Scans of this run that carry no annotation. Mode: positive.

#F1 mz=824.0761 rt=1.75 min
strong (>30%): 203.053 644.016
medium (5-30%): 221.060 330.870 362.892 400.971 446.860 460.884 466.963 512.962 539.685 566.986 585.890 643.880 644.997 646.017 656.829 662.929 666.832 671.205 707.915 719.816 720.983 730.887
weak (<5%): 129.127 649.904 680.912 797.921

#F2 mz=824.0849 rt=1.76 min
strong (>30%): 203.052 644.009
medium (5-30%): 645.009 706.331
weak (<5%): 204.058 275.071 450.830 462.891 482.724 485.953 496.915 538.831 560.765 648.586 697.388 737.816 758.827 779.899 821.850

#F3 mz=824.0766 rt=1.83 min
strong (>30%): 203.054 644.012
medium (5-30%): 115.036 135.004 164.922 330.902 392.989 409.004 443.037 451.012 454.909 466.837 521.920 561.969 585.061 614.490 620.941 622.018 643.938 644.977 645.026 645.168 647.899 660.873 689.799 690.912 740.827 786.707

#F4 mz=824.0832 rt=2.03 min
strong (>30%): 203.052 644.017
medium (5-30%): 209.118 336.889 383.013 462.915 470.813 478.781 520.905 586.909 605.971 620.905 633.747 643.714 645.020 705.992 820.495

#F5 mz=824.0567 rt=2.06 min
strong (>30%): 203.054 644.007
medium (5-30%): 175.031 203.024 466.913 466.930 536.861 596.831 608.859 633.039 638.313 645.018 674.748 689.670 702.423 748.824 752.787
weak (<5%): 361.937

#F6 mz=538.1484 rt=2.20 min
strong (>30%): 198.060
medium (5-30%): 121.086 136.075 151.075 151.100 165.063 168.102 169.104 175.037 177.086 184.073 195.024 199.054 200.060 339.228 341.093 342.108 344.108 371.813 380.816 401.035 442.865 446.789 458.210 458.891 464.431 509.939 538.142

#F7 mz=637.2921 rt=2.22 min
strong (>30%): 637.296
medium (5-30%): 175.037 258.185 259.190 263.142 434.210
weak (<5%): 292.099 408.094 415.883 448.947 466.867 564.472 591.869

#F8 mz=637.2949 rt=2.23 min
strong (>30%): 258.184 637.296
medium (5-30%): 199.112 201.125 204.092 259.188 260.186 288.921 321.964 331.073 352.842 388.052 434.211 436.223 501.925 517.870 573.813
weak (<5%): 189.077 344.878 422.893 474.873 533.161 537.814

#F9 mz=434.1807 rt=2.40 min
strong (>30%): 434.181
medium (5-30%): 132.985 199.108 229.019 257.982 258.186 259.153 279.048 372.809 389.938 400.248

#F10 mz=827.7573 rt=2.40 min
strong (>30%): 203.054 644.015 734.400 825.422
medium (5-30%): 129.103 187.074 187.124 204.059 213.090 258.145 304.900 390.199 447.480 501.192 588.841 617.868 634.794 644.390 698.428 711.854 715.417 767.773 769.386 783.396 783.472 810.253 815.744 825.104

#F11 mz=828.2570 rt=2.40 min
strong (>30%): 244.133 601.350 631.017 644.005 676.201 676.845 689.321 713.075 730.776 783.065 787.366 825.417 826.429 828.260
medium (5-30%): 157.093 183.143 210.118 226.118 348.071 394.189 410.746 411.188 476.886 645.010 738.853 807.722 813.254 824.906

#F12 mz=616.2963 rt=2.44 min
strong (>30%): 107.054 166.002 167.050 227.929 245.933 246.196 247.935 270.918 286.104 331.948 333.947 344.180 354.938 413.963 415.138 415.973 455.991 460.940 477.987 500.960 501.911 503.853 540.008 557.027 558.014 602.180 610.250 613.782

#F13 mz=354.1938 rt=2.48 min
strong (>30%): 120.082 140.084 177.099 185.106 209.133 210.123 210.256 237.136 286.997 293.013 322.162 323.155 348.182 348.380 348.857 349.292
medium (5-30%): 82.941 116.071 121.084 124.081 162.111 175.112 195.120 245.126 255.166 330.884 351.199

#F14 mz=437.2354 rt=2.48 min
strong (>30%): 437.236
medium (5-30%): 177.969 291.152
weak (<5%): 134.999 164.926 195.076 198.864 255.027 259.166 288.115 295.173 326.164 338.167 346.024 418.264

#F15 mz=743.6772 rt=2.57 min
strong (>30%): 743.670
medium (5-30%): 83.021 138.055 167.082 169.055 230.109 235.109 240.144 274.086 283.182 290.941 292.098 387.924 488.258 505.045 596.817 604.878 607.993 631.297 659.874 663.964 667.373 671.334 674.677 716.137 723.675 726.335 737.150

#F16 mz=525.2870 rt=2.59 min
strong (>30%): 525.283
medium (5-30%): 175.109 218.045 221.091 299.915 327.195 327.907 341.095 343.090 360.995 408.032 463.112 487.146
weak (<5%): 221.990 227.117 316.975 328.974 329.074 333.061 342.839 356.942 366.714 369.187 388.987 419.946 436.104 458.936 522.748

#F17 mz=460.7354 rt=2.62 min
strong (>30%): 263.138 264.146
medium (5-30%): 99.986 115.088 136.075 171.075 197.117 218.937 232.989 246.122 248.026 265.120 292.914 296.921 315.139 315.938 318.148 329.811 333.193 344.939 355.180 369.689 370.862 378.203 420.865 451.730 452.225 460.736

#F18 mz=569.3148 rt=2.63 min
strong (>30%): 569.320
medium (5-30%): 129.100 169.139 186.093 201.128 203.025 228.128 273.110 280.164 292.970 307.173 319.076 348.188 350.060 355.204 391.054 402.898 402.939 408.228 438.265 474.488 509.311 511.153 527.921 539.096 554.282
weak (<5%): 232.984 384.226

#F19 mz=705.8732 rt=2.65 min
strong (>30%): 644.010
medium (5-30%): 121.026 167.087 168.062 186.084 228.143 246.179 274.094 296.199 300.191 325.237 338.114 368.988 394.211 420.233 456.252 469.925 469.951 491.261 491.780 500.157 502.038 503.040 519.776 519.923 556.000 568.654 617.294

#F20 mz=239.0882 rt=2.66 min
strong (>30%): 239.091
medium (5-30%): 99.044 120.080 195.011
weak (<5%): 117.957 126.971 139.107 192.089 214.986 216.998

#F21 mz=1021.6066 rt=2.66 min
strong (>30%): 130.050 147.075 588.228
medium (5-30%): 115.086 136.072 149.039 187.106 215.104 226.121 226.150 266.115 269.090 283.140 287.139 362.102 374.130 459.185 473.199 560.263 607.263 962.106 984.157 986.207 1017.460

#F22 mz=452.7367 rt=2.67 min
strong (>30%): 263.140
medium (5-30%): 239.095 255.169 264.146 275.055 361.180 361.201 370.705 443.730 452.743
weak (<5%): 136.047 157.112 157.135 167.113 168.117 177.066 209.141 217.135 299.155 302.941 321.676 321.781 347.197 354.029 408.251 408.964 435.334 442.250

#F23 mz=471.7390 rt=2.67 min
strong (>30%): 86.095 132.101
medium (5-30%): 120.081 130.069 165.077 170.077 175.071 245.188 273.174 285.913 297.164 301.168 306.123 307.120 340.907 355.155 381.234 383.675 390.266 393.210 403.163 407.870 424.227 426.963 436.410 440.968 453.190 457.193

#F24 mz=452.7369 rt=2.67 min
strong (>30%): 263.138
medium (5-30%): 162.080 167.118 264.140 269.148 316.167 321.675 322.687 323.181 347.194 361.190 370.200 371.215 387.436 389.178 408.233 409.233 443.729 450.857 452.742
weak (<5%): 121.081 132.988 185.090 247.152 324.236 326.684 333.190 385.759

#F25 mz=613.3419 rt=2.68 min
strong (>30%): 613.342
medium (5-30%): 158.964 178.891 186.072 201.114 213.087 238.166 302.134 306.123 338.012 347.705 350.865 391.096 399.899 436.519 475.937 497.035 511.814 548.945 569.022
weak (<5%): 444.892 447.110 522.772 574.898 607.183 610.219

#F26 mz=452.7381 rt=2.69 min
strong (>30%): 263.140 264.143
medium (5-30%): 120.081 157.115 165.103 167.116 173.080 192.108 194.920 243.212 254.164 255.167 274.149 313.168 321.672 325.967 326.678 347.197 350.175 361.200 361.978 370.193 383.199 417.893 419.778 429.907 436.316 443.730

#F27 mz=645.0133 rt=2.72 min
strong (>30%): 645.010
medium (5-30%): 154.049 203.058 274.032 378.837 385.188 394.922 426.908 435.988 446.363 450.866 451.829 474.991 484.731 492.806 530.729 536.439 568.038 573.735 582.912 609.013 617.262 630.743 643.258

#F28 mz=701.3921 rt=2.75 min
strong (>30%): 644.010
medium (5-30%): 645.012 701.394
weak (<5%): 80.948 83.023 84.077 344.894 377.180 436.151 440.177 445.806 454.820 464.360 491.278 498.778 542.415 552.937 556.030 558.784 561.695 580.995 593.654 622.022 623.562 644.385 657.554 661.977 666.663

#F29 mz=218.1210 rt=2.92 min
strong (>30%): 218.121
medium (5-30%): 76.022 95.085 97.099 105.943 114.114 114.133 121.097 130.928 137.922 172.111 176.945 201.085 208.917 212.947 215.938
weak (<5%): 115.129

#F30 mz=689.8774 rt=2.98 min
strong (>30%): 86.094 173.128
medium (5-30%): 104.049 129.102 174.140 198.125 201.126 202.128 216.095 226.087 233.159 326.170 406.738 428.908 465.724 468.263 475.232 488.268 489.008 519.657 554.021 592.277 598.252 618.328 650.117 656.523 656.681 688.184

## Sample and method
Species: Homo sapiens
Mass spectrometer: maXis
Preparation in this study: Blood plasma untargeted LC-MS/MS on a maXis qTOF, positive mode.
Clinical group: after antibiotics
Material: blood plasma
Method: LC-MS/MS positive mode maXis
Time: 360 min after dosing
Treatment: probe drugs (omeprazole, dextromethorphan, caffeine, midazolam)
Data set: INN - Drug Metabolism Blood
